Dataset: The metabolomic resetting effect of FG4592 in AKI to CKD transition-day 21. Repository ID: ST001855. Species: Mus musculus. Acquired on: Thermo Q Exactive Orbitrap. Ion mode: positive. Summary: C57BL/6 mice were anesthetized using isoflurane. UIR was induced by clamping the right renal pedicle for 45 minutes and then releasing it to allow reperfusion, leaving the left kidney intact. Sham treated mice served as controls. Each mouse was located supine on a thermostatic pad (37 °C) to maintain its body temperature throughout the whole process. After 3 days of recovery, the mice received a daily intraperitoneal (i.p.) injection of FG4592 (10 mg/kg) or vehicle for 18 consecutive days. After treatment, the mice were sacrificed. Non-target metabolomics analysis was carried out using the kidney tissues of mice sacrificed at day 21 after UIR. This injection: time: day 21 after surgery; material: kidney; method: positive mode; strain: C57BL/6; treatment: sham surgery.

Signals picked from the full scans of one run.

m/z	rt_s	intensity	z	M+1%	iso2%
161.0	74	2.9e5	-	-	-
139.1	74	2.4e5	-	-	-
129.0	75	2.8e6	-	-	-
152.0	75	2.8e6	-	-	-
183.0	75	2.4e6	-	-	-
113.0	75	1.8e6	-	-	-
126.1	75	1.5e6	-	-	-
215.1	75	1.2e6	-	-	-
115.0	75	8.1e5	-	-	-
200.0	75	6.8e5	-	-	-
164.1	75	6.4e5	-	-	-
199.2	75	6.3e5	-	-	-
429.2	75	5.9e5	-	-	-
167.1	75	4.6e5	-	-	-
88.0	75	4.3e5	-	-	-
87.0	75	3.3e5	-	-	-
136.1	75	3.3e5	-	-	-
109.1	75	1.9e5	-	-	-
239.2	76	3.0e6	-	-	-
137.6	76	2.2e6	-	-	-
146.1	76	2.0e6	-	-	-
224.1	76	1.2e6	-	-	-
124.0	76	9.7e5	-	-	-
151.1	76	9.2e5	-	-	-
107.0	76	6.3e5	-	-	-
112.1	76	5.9e5	-	-	-
342.1	76	5.5e5	-	-	-
286.1	76	5.1e5	-	-	-
138.1	76	4.8e5	-	-	-
99.0	76	4.4e5	-	-	-
215.1	76	4.3e5	-	-	-
247.0	76	4.3e5	-	-	-
99.1	76	4.2e5	-	-	-
234.1	76	4.0e5	-	-	-
98.1	76	3.7e5	-	-	-
168.1	76	3.4e5	-	-	-
257.1	76	3.3e5	-	-	-
97.0	76	2.6e5	-	-	-
89.1	76	1.9e5	-	-	-
143.1	76	1.9e5	-	-	-
207.0	77	3.4e6	-	-	-
325.1	77	2.2e6	-	-	-
145.1	77	2.0e6	-	-	-
157.1	77	1.1e6	-	-	-
161.1	77	8.4e5	-	-	-
138.1	77	5.0e5	-	-	-
155.1	78	2.9e6	-	-	-
193.0	78	2.9e6	-	-	-
131.1	78	2.7e6	-	-	-
205.2	78	2.3e6	-	-	-
223.0	78	2.3e6	-	-	-
185.1	78	1.6e6	-	-	-
209.0	78	7.8e5	-	-	-
140.1	78	5.8e5	-	-	-
223.1	78	5.3e5	-	-	-
331.3	78	4.5e5	-	-	-
216.0	80	3.2e6	-	-	-
178.1	80	3.2e6	-	-	-
310.9	80	3.1e6	-	-	-
200.0	80	2.9e6	-	-	-
244.9	80	1.8e6	-	-	-
514.9	80	1.5e6	-	-	-
362.9	80	1.4e6	-	-	-
766.8	80	8.8e5	-	-	-
498.9	80	6.7e5	-	-	-
138.0	80	6.5e5	-	-	-
328.9	80	5.9e5	-	-	-
336.0	80	5.4e5	-	-	-
313.1	80	5.0e5	-	-	-
268.0	80	3.3e5	-	-	-
429.2	80	3.3e5	-	-	-
436.0	80	3.0e5	-	-	-
185.1	80	2.5e5	-	-	-
342.9	81	3.2e6	-	-	-
120.1	81	2.8e6	-	-	-
546.8	81	2.0e6	-	-	-
630.8	81	1.1e6	-	-	-
232.0	81	1.0e6	-	-	-
368.0	81	7.6e5	-	-	-
84.9	81	7.3e5	-	-	-
121.1	81	6.4e5	-	-	-
578.8	81	6.0e5	-	-	-
230.0	81	5.0e5	-	-	-
218.0	81	4.8e5	-	-	-
548.9	81	4.6e5	-	-	-
255.1	81	4.6e5	-	-	-
633.0	81	4.0e5	-	-	-
300.0	81	3.3e5	-	-	-
109.0	81	3.0e5	-	-	-
212.1	83	1.0e6	-	-	-
179.1	83	9.7e5	-	-	-
136.0	83	9.6e5	-	-	-
323.0	83	7.8e5	-	-	-
237.1	83	7.7e5	-	-	-
287.1	83	7.0e5	-	-	-
113.0	83	6.9e5	-	-	-
130.1	84	3.5e6	-	-	-
285.1	84	3.1e6	-	-	-
319.2	84	2.9e6	-	-	-
206.1	84	2.3e6	-	-	-
134.1	84	2.1e6	-	-	-
323.1	84	1.4e6	-	-	-
337.2	84	1.2e6	-	-	-
166.0	84	1.1e6	-	-	-
384.1	84	9.5e5	-	-	-
269.1	84	7.1e5	-	-	-
163.1	84	6.2e5	-	-	-
180.1	84	4.1e5	-	-	-
173.1	84	2.7e5	-	-	-
90.1	85	3.0e6	-	-	-
224.1	85	2.8e6	-	-	-
185.1	85	2.0e6	-	-	-
249.1	85	1.5e6	-	-	-
137.0	85	1.4e6	-	-	-
87.1	85	1.3e6	-	-	-
216.1	85	1.3e6	-	-	-
271.1	85	1.1e6	-	-	-
113.0	85	1.0e6	-	-	-
114.1	85	9.0e5	-	-	-
206.1	85	8.9e5	-	-	-
185.0	85	8.9e5	-	-	-
392.1	85	6.9e5	-	-	-
167.0	85	3.5e5	-	-	-
376.0	86	3.1e6	-	-	-
299.1	86	2.6e6	-	-	-
101.1	86	2.4e6	-	-	-
148.1	86	2.3e6	1	14	-
263.2	86	1.8e6	-	-	-
272.1	86	1.7e6	1	29	-
309.1	86	1.6e6	-	-	-
268.1	86	1.6e6	-	-	-
759.1	86	1.3e6	-	-	-
481.1	86	1.3e6	-	-	-
190.1	86	1.3e6	-	-	-
144.0	86	1.2e6	-	-	-
523.0	86	1.1e6	-	-	-
277.1	86	1.1e6	-	-	-
326.0	86	7.7e5	-	-	-
347.2	86	7.2e5	-	-	-
276.1	86	6.6e5	-	-	-
485.1	86	6.0e5	-	-	-
635.1	86	5.6e5	-	-	-
140.1	86	5.5e5	-	-	-
391.3	86	4.9e5	-	-	-
559.1	86	4.8e5	-	-	-
92.0	86	4.1e5	-	-	-
107.1	86	3.8e5	-	-	-
133.1	87	3.1e6	1	12	-
233.1	87	2.7e6	-	-	-
290.1	87	2.3e6	-	-	-
113.0	87	1.6e6	-	-	-
495.1	87	1.4e6	-	-	-
171.1	87	8.0e5	-	-	-
250.1	87	7.6e5	-	-	-
170.1	87	7.1e5	-	-	-
221.1	87	5.2e5	-	-	-
202.1	87	4.8e5	-	-	-
282.1	87	3.2e5	-	-	-
273.1	89	2.4e6	-	-	-
208.1	89	2.4e6	-	-	-
191.1	89	2.1e6	-	-	-
172.1	89	1.8e6	-	-	-
91.1	89	1.7e6	-	-	-
137.0	89	1.6e6	-	-	-
288.1	89	1.6e6	-	-	-
131.0	89	1.3e6	-	-	-
270.1	89	1.1e6	-	-	-
152.0	89	1.1e6	-	-	-
152.0	89	1.1e6	-	-	-
408.1	89	1.0e6	-	-	-
119.1	89	8.2e5	-	-	-
199.2	89	7.4e5	-	-	-
320.1	89	4.1e5	-	-	-
155.1	89	4.0e5	-	-	-
407.2	89	2.1e5	-	-	-
166.1	90	3.1e6	-	-	-
87.0	90	3.0e6	-	-	-
170.0	90	2.4e6	-	-	-
234.1	90	1.2e6	-	-	-
117.0	90	1.2e6	-	-	-
311.1	90	1.1e6	-	-	-
124.0	90	9.8e5	-	-	-
284.1	90	8.8e5	-	-	-
166.1	90	6.9e5	-	-	-
138.1	90	6.3e5	-	-	-
296.0	90	5.5e5	-	-	-
261.2	91	3.5e6	-	-	-
140.0	91	3.5e6	1	6	-
261.0	91	3.3e6	-	-	-
255.1	91	2.5e6	1	8	-
221.2	91	2.0e6	1	19	-
166.1	91	2.0e6	-	-	-
147.1	91	2.0e6	-	-	-
219.2	91	1.8e6	-	-	-
203.1	91	1.4e6	-	-	-
173.0	91	1.3e6	-	-	-
129.1	91	6.7e5	-	-	-
153.1	91	6.3e5	-	-	-
117.1	91	5.5e5	-	-	-
125.1	91	5.4e5	-	-	-
129.1	91	5.4e5	-	-	-
302.1	91	4.7e5	-	-	-
183.1	91	4.0e5	-	-	-
135.1	91	3.7e5	-	-	-
180.1	91	3.6e5	-	-	-
248.1	91	2.9e5	-	-	-
293.1	93	1.9e6	-	-	-
370.1	93	1.6e6	-	-	-
335.1	93	1.6e6	-	-	-
171.1	93	1.6e6	-	-	-
222.1	93	1.1e6	-	-	-
279.1	93	1.1e6	-	-	-
176.1	93	9.7e5	-	-	-
173.0	93	9.2e5	-	-	-
156.0	93	7.2e5	-	-	-
153.1	93	6.6e5	-	-	-
111.1	93	6.1e5	-	-	-
187.1	93	4.5e5	-	-	-
111.1	93	4.4e5	-	-	-
304.2	93	4.1e5	-	-	-
305.1	93	3.7e5	-	-	-
342.1	93	3.4e5	-	-	-
93.1	93	3.4e5	-	-	-
182.1	93	3.1e5	-	-	-
168.1	93	2.5e5	-	-	-
97.0	93	2.3e5	-	-	-
280.2	94	3.4e6	1	21	18
137.0	94	2.2e6	-	-	-
142.0	94	2.0e6	-	-	-
129.1	94	1.9e6	-	-	-
310.1	94	1.7e6	1	11	-
143.0	94	1.6e6	-	-	-
266.1	94	1.1e6	-	-	-
252.1	94	9.7e5	-	-	-
326.1	94	9.3e5	1	37	-
189.1	94	8.4e5	-	-	-
158.1	94	6.1e5	-	-	-
154.0	94	5.6e5	-	-	-
99.0	94	5.3e5	-	-	-
153.0	94	4.9e5	-	-	-
110.1	94	4.9e5	-	-	-
154.1	94	4.7e5	-	-	-
277.2	94	4.3e5	-	-	-
125.1	94	4.2e5	-	-	-
325.1	94	3.9e5	-	-	-
308.1	94	3.8e5	-	-	-
291.2	94	2.9e5	-	-	-
202.1	94	2.1e5	-	-	-
127.0	96	3.3e6	-	-	-
196.1	96	2.8e6	1	7	7
117.1	96	2.7e6	-	-	-
254.1	96	2.6e6	-	-	-
174.1	96	1.9e6	-	-	-
205.1	96	1.7e6	-	-	-
129.1	96	1.5e6	-	-	-
246.1	96	1.4e6	1	19	16
191.1	96	1.4e6	-	-	-
175.1	96	7.9e5	-	-	-
173.0	96	7.5e5	-	-	-
142.0	96	6.1e5	-	-	-
339.1	96	5.7e5	-	-	-
129.1	96	5.2e5	-	-	-
181.1	96	1.9e5	-	-	-
183.1	96	1.8e5	-	-	-
229.1	97	3.5e6	-	-	-
144.1	97	2.7e6	1	17	-
249.2	97	2.7e6	-	-	-
427.1	97	2.2e6	1	18	-
247.1	97	1.9e6	1	12	-
433.1	97	1.8e6	-	-	-
199.2	97	1.7e6	1	15	-
262.1	97	1.6e6	-	-	-
249.2	97	1.6e6	-	-	-
139.1	97	9.5e5	-	-	-
175.1	97	9.5e5	-	-	-
391.3	97	8.5e5	-	-	-
214.1	97	8.4e5	-	-	-
233.2	97	8.3e5	-	-	-
199.2	97	7.8e5	-	-	-
157.1	97	6.0e5	-	-	-
306.1	97	5.5e5	-	-	-
274.1	97	4.8e5	-	-	-
142.1	97	4.2e5	-	-	-
235.2	97	2.2e5	-	-	-
265.2	98	3.2e6	-	-	-
246.1	98	2.6e6	1	10	9
276.1	98	2.3e6	-	-	-
394.2	98	1.9e6	-	-	-
190.1	98	1.9e6	1	14	-
186.1	98	1.9e6	-	-	-
171.1	98	1.6e6	-	-	-
113.0	98	1.3e6	-	-	-
222.1	98	1.3e6	-	-	-
214.1	98	1.1e6	-	-	-
155.1	98	8.7e5	-	-	-
302.1	98	8.0e5	1	24	-
415.0	98	7.8e5	-	-	-
337.2	98	7.0e5	-	-	-
161.1	98	6.4e5	-	-	-
275.2	98	6.2e5	-	-	-
141.1	98	6.1e5	-	-	-
151.1	98	6.0e5	-	-	-
98.1	98	5.5e5	-	-	-
163.1	98	5.4e5	-	-	-
244.1	98	4.9e5	1	23	-
153.1	98	3.6e5	-	-	-
317.2	98	2.2e5	-	-	-
177.1	98	2.0e5	-	-	-
205.1	100	2.8e6	-	-	-
173.1	100	2.0e6	-	-	-
187.1	100	1.9e6	-	-	-
218.1	100	1.4e6	-	-	-
398.1	100	1.3e6	-	-	-
152.1	100	1.3e6	-	-	-
176.1	100	7.4e5	-	-	-
224.0	100	7.3e5	-	-	-
147.1	100	6.6e5	-	-	-
290.1	100	5.9e5	-	-	-
168.1	100	5.6e5	-	-	-
142.1	100	5.3e5	-	-	-
215.1	100	5.2e5	-	-	-
178.1	100	5.1e5	-	-	-
301.1	100	4.9e5	-	-	-
107.1	100	4.1e5	-	-	-
191.1	100	3.4e5	-	-	-
182.1	100	3.0e5	-	-	-
115.1	100	2.9e5	-	-	-
143.1	101	3.4e6	-	-	-
138.1	101	2.4e6	-	-	-
192.1	101	1.5e6	-	-	-
126.0	101	1.4e6	-	-	-
130.1	101	1.4e6	-	-	-
263.1	101	1.0e6	-	-	-
199.2	101	8.8e5	-	-	-
360.1	101	8.2e5	-	-	-
112.0	101	6.9e5	-	-	-
151.1	101	5.8e5	-	-	-
140.0	101	5.3e5	-	-	-
140.1	101	4.5e5	-	-	-
287.1	101	4.4e5	-	-	-
202.1	101	3.7e5	-	-	-
317.1	101	3.6e5	-	-	-
201.1	101	2.6e5	-	-	-
381.0	101	2.6e5	-	-	-
238.9	101	2.4e5	-	-	-
260.2	101	2.4e5	-	-	-
88.0	102	3.5e6	-	-	-
277.2	102	2.8e6	-	-	-
120.1	102	1.9e6	-	-	-
126.0	102	1.0e6	-	-	-
147.1	102	7.0e5	-	-	-
86.1	102	6.9e5	-	-	-
151.1	102	5.8e5	-	-	-
223.1	102	5.7e5	-	-	-
169.1	102	3.7e5	-	-	-
257.1	102	3.7e5	-	-	-
84.1	102	3.1e5	-	-	-
276.2	102	2.9e5	-	-	-
165.1	102	2.3e5	-	-	-
194.1	102	2.2e5	-	-	-
124.1	102	1.8e5	-	-	-
263.2	104	3.4e6	1	13	-
127.0	104	2.9e6	1	13	12
159.1	104	1.8e6	-	-	-
174.1	104	1.8e6	-	-	-
431.0	104	1.7e6	1	14	-
90.1	104	1.5e6	-	-	-
261.2	104	1.4e6	-	-	-
116.1	104	1.1e6	-	-	-
127.1	104	1.1e6	-	-	-
135.0	104	1.1e6	-	-	-
457.2	104	9.2e5	-	-	-
204.1	104	8.3e5	-	-	-
114.1	104	7.8e5	-	-	-
252.1	104	7.2e5	-	-	-
219.1	104	7.0e5	-	-	-
198.1	104	6.6e5	-	-	-
188.1	104	5.8e5	-	-	-
245.2	104	5.8e5	-	-	-
268.1	104	5.8e5	-	-	-
247.2	104	5.4e5	-	-	-
167.0	104	3.9e5	-	-	-
198.1	104	3.5e5	-	-	-
125.1	104	3.3e5	-	-	-
331.3	104	3.0e5	-	-	-
115.1	104	2.9e5	-	-	-
371.1	105	2.6e6	-	-	-
229.1	105	2.4e6	-	-	-
292.1	105	2.1e6	1	25	-
171.1	105	1.6e6	1	18	-
113.0	105	1.4e6	-	-	-
171.1	105	1.1e6	-	-	-
244.1	105	1.0e6	-	-	-
111.1	105	8.2e5	-	-	-
252.1	105	5.4e5	-	-	-
274.1	105	5.3e5	-	-	-
140.1	105	4.7e5	-	-	-
224.1	105	3.5e5	-	-	-
198.1	105	2.7e5	-	-	-
194.0	106	3.5e6	-	-	-
